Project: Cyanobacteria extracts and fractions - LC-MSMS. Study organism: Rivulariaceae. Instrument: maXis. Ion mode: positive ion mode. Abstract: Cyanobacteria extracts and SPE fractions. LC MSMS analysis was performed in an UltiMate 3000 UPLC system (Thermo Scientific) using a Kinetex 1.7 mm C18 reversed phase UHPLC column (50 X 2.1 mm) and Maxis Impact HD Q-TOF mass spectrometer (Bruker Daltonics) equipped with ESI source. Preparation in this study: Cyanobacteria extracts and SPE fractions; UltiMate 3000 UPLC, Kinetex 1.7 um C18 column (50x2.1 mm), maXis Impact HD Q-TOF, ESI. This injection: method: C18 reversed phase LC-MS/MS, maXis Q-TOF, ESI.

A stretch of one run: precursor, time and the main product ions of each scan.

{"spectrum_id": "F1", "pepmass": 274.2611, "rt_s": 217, "peakList": {"81.039": 2, "84.928": 3, "88.046": 14, "95.060": 2, "99.960": 9, "102.060": 2, "106.059": 6, "117.971": 2, "154.029": 2, "170.937": 4, "188.949": 2, "193.931": 3, "206.962": 3, "214.898": 2, "230.940": 3, "256.250": 21, "257.253": 4, "274.261": 100}}

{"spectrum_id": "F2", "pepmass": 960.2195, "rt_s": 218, "peakList": {"158.943": 7, "226.932": 6, "337.089": 5, "339.182": 53, "340.189": 11, "341.201": 31, "342.198": 19, "343.227": 10, "357.195": 11, "358.197": 10, "644.007": 100, "645.012": 22}}

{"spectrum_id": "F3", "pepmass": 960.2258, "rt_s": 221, "peakList": {"337.166": 7, "339.181": 49, "340.188": 11, "341.200": 28, "342.203": 13, "343.211": 9, "357.204": 8, "644.016": 100, "645.011": 12, "653.319": 5, "820.179": 6}}

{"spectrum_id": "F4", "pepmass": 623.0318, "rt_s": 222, "peakList": {"125.966": 4, "269.923": 4, "289.932": 6, "291.926": 4, "331.945": 10, "351.952": 8, "373.958": 4, "393.965": 18, "413.971": 12, "415.966": 10, "455.984": 16, "457.980": 6, "475.990": 18, "477.984": 30, "478.985": 4, "540.004": 86, "541.005": 9, "558.015": 29, "623.032": 100}}

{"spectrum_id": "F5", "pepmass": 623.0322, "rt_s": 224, "peakList": {"287.935": 4, "289.932": 6, "290.916": 4, "329.948": 4, "331.944": 10, "351.951": 7, "353.946": 4, "373.958": 4, "393.963": 18, "395.959": 4, "413.970": 11, "415.967": 11, "455.983": 16, "457.978": 5, "475.990": 16, "477.985": 33, "478.983": 4, "540.004": 84, "541.008": 10, "558.015": 26, "559.017": 3, "623.031": 100}}

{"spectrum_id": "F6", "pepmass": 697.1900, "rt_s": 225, "peakList": {"121.076": 38, "157.056": 37, "184.024": 51, "193.036": 17, "195.033": 11, "201.051": 100, "202.055": 11, "258.077": 49, "357.095": 7, "361.091": 11, "383.075": 7, "385.091": 9, "393.076": 9, "395.071": 7, "401.087": 18, "441.124": 9, "559.166": 9, "585.159": 25, "587.158": 10, "621.134": 28, "622.139": 7, "623.137": 12, "643.196": 13, "661.207": 8, "663.202": 7, "679.177": 15, "681.175": 20, "697.193": 31}}

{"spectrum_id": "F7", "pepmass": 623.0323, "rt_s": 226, "peakList": {"269.924": 5, "289.930": 5, "331.945": 8, "333.939": 4, "351.951": 7, "393.963": 18, "413.970": 12, "415.966": 12, "455.983": 16, "457.979": 5, "475.990": 16, "477.985": 32, "540.004": 81, "541.006": 10, "558.015": 26, "623.032": 100}}

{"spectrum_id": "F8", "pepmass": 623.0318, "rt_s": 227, "peakList": {"269.924": 4, "289.932": 5, "331.944": 10, "351.952": 7, "353.947": 4, "393.963": 16, "413.971": 12, "415.968": 10, "455.982": 15, "457.980": 5, "475.989": 16, "477.985": 32, "540.004": 82, "541.006": 9, "558.015": 28, "623.032": 100}}

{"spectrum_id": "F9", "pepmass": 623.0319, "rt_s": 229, "peakList": {"287.936": 4, "289.932": 6, "331.946": 8, "351.950": 9, "353.946": 4, "393.964": 17, "413.971": 11, "415.967": 12, "455.982": 16, "457.979": 5, "475.988": 18, "477.985": 31, "540.004": 86, "541.006": 9, "558.015": 27, "623.032": 100}}

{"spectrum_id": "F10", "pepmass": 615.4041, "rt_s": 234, "peakList": {"147.061": 7, "157.081": 9, "161.074": 10, "165.070": 21, "167.086": 18, "171.096": 7, "177.108": 9, "183.097": 10, "197.115": 11, "201.110": 7, "203.124": 12, "204.128": 6, "207.118": 12, "221.135": 18, "222.144": 11, "225.149": 8, "259.133": 7, "279.165": 6, "285.170": 14, "286.178": 34, "287.182": 7, "297.174": 7, "299.188": 10, "377.237": 7, "378.248": 10, "523.340": 22, "524.345": 8, "615.404": 100}}

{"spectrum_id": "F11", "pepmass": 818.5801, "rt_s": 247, "peakList": {"114.065": 19, "142.063": 100, "143.065": 5, "196.116": 26, "227.158": 21, "255.157": 30, "256.160": 6, "340.250": 63, "341.254": 16, "453.339": 75, "454.344": 33, "455.346": 5, "566.425": 71, "567.431": 34, "622.027": 4}}

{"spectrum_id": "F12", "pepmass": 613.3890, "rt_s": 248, "peakList": {"119.060": 6, "121.076": 17, "145.078": 8, "147.057": 6, "149.073": 10, "151.054": 8, "157.079": 6, "159.059": 5, "159.096": 5, "161.074": 6, "165.070": 10, "167.086": 100, "168.090": 10, "171.097": 5, "183.097": 5, "195.101": 5, "203.125": 10, "207.117": 6, "221.136": 15, "229.106": 5, "261.135": 11, "285.172": 7, "286.178": 5, "287.154": 7, "298.183": 5, "313.170": 23, "521.323": 12, "613.387": 75}}

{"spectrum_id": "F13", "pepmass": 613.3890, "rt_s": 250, "peakList": {"121.076": 24, "133.078": 8, "145.077": 8, "147.058": 7, "149.073": 14, "151.052": 9, "161.074": 7, "165.069": 14, "167.086": 100, "168.089": 8, "169.081": 7, "171.097": 7, "189.108": 7, "195.102": 7, "197.112": 8, "203.126": 19, "207.123": 9, "221.137": 19, "229.107": 10, "261.135": 14, "285.173": 7, "286.180": 9, "289.166": 8, "312.196": 7, "313.167": 16, "521.325": 11, "523.341": 10, "613.388": 50}}

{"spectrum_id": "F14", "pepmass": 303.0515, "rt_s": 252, "peakList": {"87.993": 100, "88.996": 9, "89.989": 12, "97.037": 4, "107.058": 5, "116.027": 97, "117.027": 3, "121.076": 6, "130.977": 10, "147.093": 6, "148.001": 7, "149.109": 7, "150.985": 5, "159.059": 5, "159.099": 8, "173.110": 4, "186.990": 12, "199.130": 5, "206.907": 4, "226.892": 4, "303.053": 11}}

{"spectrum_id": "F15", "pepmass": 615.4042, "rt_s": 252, "peakList": {"116.026": 8, "121.075": 34, "133.079": 11, "145.075": 9, "147.058": 10, "149.074": 14, "151.054": 11, "157.079": 8, "165.069": 17, "167.086": 100, "168.089": 19, "169.080": 10, "171.096": 9, "177.108": 11, "197.113": 14, "203.125": 16, "219.123": 9, "221.137": 18, "289.171": 28, "303.050": 22, "324.194": 10, "377.241": 18, "520.251": 9, "521.325": 10, "523.337": 18, "524.348": 14, "613.388": 40, "615.405": 75}}

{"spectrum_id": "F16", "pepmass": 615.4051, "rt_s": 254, "peakList": {"121.076": 14, "145.079": 6, "149.074": 7, "151.053": 14, "159.096": 7, "163.092": 5, "165.070": 16, "167.086": 100, "168.089": 12, "169.081": 8, "171.096": 7, "183.097": 6, "189.107": 7, "195.097": 6, "197.115": 12, "199.093": 5, "203.127": 14, "207.118": 7, "221.136": 18, "229.106": 8, "285.171": 13, "286.181": 9, "289.166": 23, "377.238": 9, "523.337": 25, "524.342": 9, "613.388": 7, "615.404": 79}}

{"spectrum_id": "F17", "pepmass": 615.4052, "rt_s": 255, "peakList": {"93.041": 7, "121.076": 23, "145.079": 6, "147.057": 6, "149.073": 13, "151.053": 13, "157.081": 8, "165.070": 12, "167.086": 100, "168.089": 10, "169.079": 8, "189.108": 6, "195.096": 6, "197.114": 12, "203.125": 11, "207.121": 6, "221.136": 19, "285.173": 9, "286.180": 9, "287.186": 7, "289.168": 26, "312.197": 6, "313.172": 6, "377.239": 7, "523.340": 16, "524.345": 9, "613.386": 7, "615.404": 53}}

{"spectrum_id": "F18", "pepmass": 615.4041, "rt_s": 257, "peakList": {"119.058": 8, "121.076": 26, "145.080": 12, "151.053": 8, "157.079": 8, "161.074": 10, "165.069": 11, "167.086": 100, "168.091": 16, "169.082": 8, "173.113": 11, "177.073": 9, "183.096": 11, "203.124": 27, "207.119": 8, "209.118": 7, "221.134": 14, "279.160": 7, "285.171": 7, "286.180": 8, "289.165": 14, "312.195": 12, "313.202": 9, "377.242": 8, "523.340": 17, "524.345": 7, "613.388": 33, "615.406": 56}}

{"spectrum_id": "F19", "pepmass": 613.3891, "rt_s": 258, "peakList": {"121.076": 26, "133.078": 7, "135.092": 8, "145.076": 7, "147.057": 12, "149.074": 12, "151.054": 21, "161.074": 7, "165.070": 18, "167.085": 100, "168.090": 17, "169.081": 7, "175.091": 8, "197.113": 8, "203.125": 9, "213.112": 10, "221.136": 15, "225.146": 7, "229.106": 10, "261.136": 16, "286.181": 9, "289.168": 13, "312.195": 9, "313.170": 19, "521.324": 10, "523.333": 9, "558.405": 7, "613.390": 36}}

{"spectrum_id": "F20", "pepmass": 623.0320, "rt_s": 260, "peakList": {"269.924": 4, "289.931": 7, "331.944": 9, "333.938": 4, "351.951": 6, "353.946": 4, "393.963": 19, "413.970": 11, "415.966": 12, "455.983": 15, "457.978": 5, "475.990": 21, "477.985": 33, "540.004": 83, "541.007": 9, "558.014": 30, "559.017": 4, "623.031": 100}}

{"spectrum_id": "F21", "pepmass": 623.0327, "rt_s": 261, "peakList": {"289.931": 5, "331.945": 9, "351.951": 7, "353.946": 4, "393.963": 17, "413.971": 10, "415.966": 11, "455.983": 16, "457.979": 6, "475.990": 18, "477.986": 33, "540.004": 82, "541.007": 9, "558.015": 27, "559.019": 4, "623.032": 100}}

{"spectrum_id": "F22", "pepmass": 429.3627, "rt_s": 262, "peakList": {"70.034": 8, "73.992": 3, "88.046": 4, "97.075": 3, "111.018": 2, "112.052": 6, "113.050": 2, "114.028": 3, "116.044": 47, "117.046": 3, "129.043": 2, "158.060": 19, "159.062": 4, "175.126": 2, "219.194": 3, "224.924": 2, "232.912": 3, "306.271": 4, "307.271": 2, "326.296": 4, "352.276": 25, "353.277": 7, "370.287": 47, "371.291": 11, "372.289": 3, "427.206": 6, "429.363": 100}}

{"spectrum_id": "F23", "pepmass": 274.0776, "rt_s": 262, "peakList": {"84.929": 7, "96.052": 67, "97.059": 7, "99.960": 9, "110.069": 4, "111.074": 5, "124.086": 4, "138.103": 22, "139.112": 100, "140.119": 70, "141.125": 4, "152.921": 4, "170.934": 5, "172.095": 26, "188.952": 7, "192.888": 5}}

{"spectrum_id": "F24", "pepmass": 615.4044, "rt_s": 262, "peakList": {"121.076": 23, "145.078": 7, "149.073": 7, "151.053": 8, "157.080": 13, "159.097": 14, "165.069": 15, "167.085": 100, "168.089": 8, "189.108": 7, "195.099": 8, "197.077": 6, "199.092": 9, "203.126": 10, "207.116": 7, "209.117": 6, "215.124": 7, "221.137": 18, "229.106": 6, "241.145": 6, "261.136": 9, "285.172": 8, "289.170": 14, "313.169": 11, "521.325": 11, "523.338": 6, "613.389": 48, "615.400": 29}}

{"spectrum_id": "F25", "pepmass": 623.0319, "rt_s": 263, "peakList": {"269.923": 4, "289.933": 4, "331.944": 6, "351.951": 8, "393.963": 14, "413.970": 10, "415.966": 10, "455.983": 16, "457.978": 4, "475.990": 17, "477.985": 30, "540.004": 79, "541.006": 9, "558.015": 27, "559.019": 4, "623.031": 100}}

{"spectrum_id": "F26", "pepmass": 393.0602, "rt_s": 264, "peakList": {"91.027": 9, "95.058": 7, "111.052": 7, "121.040": 10, "123.056": 38, "129.047": 10, "131.061": 8, "133.040": 9, "135.056": 11, "137.072": 27, "141.068": 20, "147.059": 7, "148.065": 12, "151.017": 23, "157.079": 13, "165.068": 23, "229.070": 34, "231.123": 7, "253.109": 21, "267.019": 60, "285.031": 35, "303.044": 96, "304.044": 12, "313.129": 15, "321.055": 100, "322.058": 18, "335.036": 11, "393.059": 46}}

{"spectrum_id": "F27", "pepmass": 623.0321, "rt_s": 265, "peakList": {"289.931": 4, "331.944": 8, "351.951": 7, "393.964": 17, "413.970": 10, "415.966": 11, "455.983": 15, "457.979": 5, "475.990": 17, "477.986": 31, "540.004": 78, "541.007": 9, "558.016": 26, "623.032": 100}}

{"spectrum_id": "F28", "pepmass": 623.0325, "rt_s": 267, "peakList": {"289.931": 4, "331.943": 9, "351.951": 8, "393.963": 16, "413.970": 10, "415.965": 10, "455.982": 14, "457.980": 5, "475.990": 18, "477.985": 33, "540.004": 81, "541.008": 7, "558.015": 26, "623.032": 100}}

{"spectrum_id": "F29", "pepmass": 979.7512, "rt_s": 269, "peakList": {"442.288": 100, "443.291": 26, "444.295": 5, "479.382": 7, "501.363": 41, "502.367": 13, "979.752": 3}}

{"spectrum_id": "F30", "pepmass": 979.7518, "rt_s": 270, "peakList": {"239.122": 3, "442.287": 100, "443.291": 23, "444.295": 4, "479.382": 6, "501.363": 29, "502.363": 8}}
